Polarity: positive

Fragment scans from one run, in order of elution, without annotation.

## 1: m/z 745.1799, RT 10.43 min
176.7947;1  325.2208;2  364.2548;2  379.2348;2  387.2336;2  438.2874;3  467.8076;3  526.3560;2  545.3572;2  564.3911;2  621.4150;2  641.4326;2  725.4828;3  725.8483;3  726.1628;3  740.8329;2  741.1804;3  741.5058;4  742.8571;2  743.1873;3  743.5248;6  745.1761;100

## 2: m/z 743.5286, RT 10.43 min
302.2382;5  447.3078;8  496.8300;9  505.3359;9  551.3828;5  662.1327;7  696.4907;5  704.2263;7  721.3793;7  725.8197;17  737.4995;5  739.9867;22  740.1686;54  740.5062;100  740.7631;7  740.8359;75  741.1768;42  741.2564;6  741.4981;32  741.7346;5  741.9644;5  743.5392;7

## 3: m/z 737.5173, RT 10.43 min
99.0788;31  233.1743;26  279.1952;21  286.8620;33  305.8629;31  306.2042;25  325.2200;26  409.2581;26  409.7655;22  439.7963;23  467.2987;29  525.3441;22  526.3506;23  554.3754;33  563.3763;24  612.4235;23  734.0238;25  734.8323;47  735.1647;100  735.3049;31  735.4984;75  735.8346;32

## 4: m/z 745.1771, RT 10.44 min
99.0790;2  157.1215;1  186.1306;1  253.1576;1  325.2211;1  331.2125;1  438.2854;2  505.3314;1  525.8203;1  563.3755;2  679.4575;1  725.4883;3  725.8269;4  726.1769;1  737.5160;1  741.1770;3  741.4949;1  742.8457;1  743.2390;1  743.5217;5  745.1785;100

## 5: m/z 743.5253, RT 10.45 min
80.9509;16  117.0925;15  215.1500;21  305.8768;12  371.2508;13  429.2662;11  467.3101;20  524.3406;11  563.3865;20  721.1655;13  725.4924;20  725.8169;19  726.1565;12  738.5211;18  739.1447;11  740.1755;95  740.5040;100  740.8361;99  741.1711;40  741.5049;34  741.8430;17  741.9849;10

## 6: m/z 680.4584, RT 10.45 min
133.0750;28  157.1282;35  166.0865;34  230.0897;35  251.1858;46  333.1135;28  391.2965;34  438.2166;29  467.8082;35  496.3314;37  546.8674;33  555.8741;40  613.9783;33  615.9946;33  659.9135;37  660.9111;32  674.2006;30  677.4741;100  677.6661;38  678.2094;55  678.4895;49  680.4532;60

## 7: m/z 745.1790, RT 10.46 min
137.1074;1  157.1229;2  175.1286;1  186.1258;2  267.1805;2  438.7895;1  505.3543;1  621.4225;1  725.4835;3  725.8273;2  726.1608;1  726.4937;1  740.8440;2  741.1690;3  741.4984;2  741.8378;2  742.5134;1  742.9934;1  743.1890;4  743.2610;2  743.5065;2  745.1793;100

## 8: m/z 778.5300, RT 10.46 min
273.1983;3  719.4204;3  725.4724;3  725.5091;5  725.8218;3  740.5206;4  759.5126;6  759.8513;5  760.1899;7  760.5324;3  774.1951;16  774.5292;100  774.6606;2  774.7823;4  774.8629;70  775.0623;4  775.1136;3  775.1997;47  775.5350;21  775.8594;4  776.5494;6  778.5317;19

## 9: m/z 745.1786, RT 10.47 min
117.0917;1  215.1571;1  273.1792;1  325.2114;2  331.2061;1  363.9153;1  371.2480;1  467.3098;2  554.3687;1  563.3707;1  621.4141;2  637.5391;1  687.8409;1  725.5315;1  725.8304;1  738.4595;1  743.1913;2  743.5028;3  745.1783;100

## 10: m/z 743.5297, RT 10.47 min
229.8376;16  389.2476;18  473.9895;19  563.3804;27  661.4529;16  679.4773;20  724.1174;18  725.4945;17  726.1766;16  726.5091;16  737.5414;16  739.5109;17  739.8371;18  740.1708;80  740.2423;23  740.5016;90  740.7339;19  740.8444;100  741.0541;16  741.1757;37  741.5072;17  741.8411;30

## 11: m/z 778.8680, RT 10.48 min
253.8541;5  264.1790;6  692.4380;5  724.8605;4  725.4880;4  725.8307;15  726.5211;5  745.5167;4  759.5270;9  759.8730;5  762.2637;4  774.1677;5  774.5269;18  774.8614;100  775.1979;63  775.3904;6  775.5347;34  775.8423;8  776.5370;10  777.0417;5  777.2093;7  778.8608;35

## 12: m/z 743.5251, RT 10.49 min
186.1231;21  302.2043;17  325.2218;23  361.2568;16  408.2620;17  467.3166;24  505.3352;19  563.3773;20  679.4718;20  725.4957;17  739.5084;22  739.8278;21  740.0006;33  740.0906;17  740.1708;77  740.2367;20  740.5103;100  740.8388;64  741.0996;17  741.1736;30  741.5020;35  743.5150;46

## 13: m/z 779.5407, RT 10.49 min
81.0307;26  217.1040;26  614.4423;29  725.5047;44  725.8436;29  726.5024;28  759.5043;46  759.8760;43  760.1884;51  760.5247;33  760.8453;36  775.2020;26  775.5288;100  775.8688;46  776.1868;29  776.5639;32  776.7663;34  776.8586;31  777.3714;26  777.5543;60  777.8837;29  779.5344;87

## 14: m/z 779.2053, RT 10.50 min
175.1307;7  257.1842;7  264.1863;6  363.1069;6  662.9440;6  725.4847;18  725.8197;8  726.1564;14  754.8373;9  759.5109;18  759.8536;21  760.1911;18  760.5193;10  774.8686;32  775.1998;65  775.5345;47  775.8759;25  776.5458;13  777.0482;7  777.2043;21  777.5414;19  779.2007;100

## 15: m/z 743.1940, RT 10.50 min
255.1544;14  325.2208;20  351.2254;12  363.9364;14  380.2492;13  458.8029;12  496.3277;15  496.8318;20  505.3245;24  525.3322;12  583.3836;12  583.8868;14  737.4993;22  739.2468;22  739.5244;13  739.8354;19  740.1678;50  740.5037;100  740.7669;15  740.8399;43  741.0108;20  741.5139;33
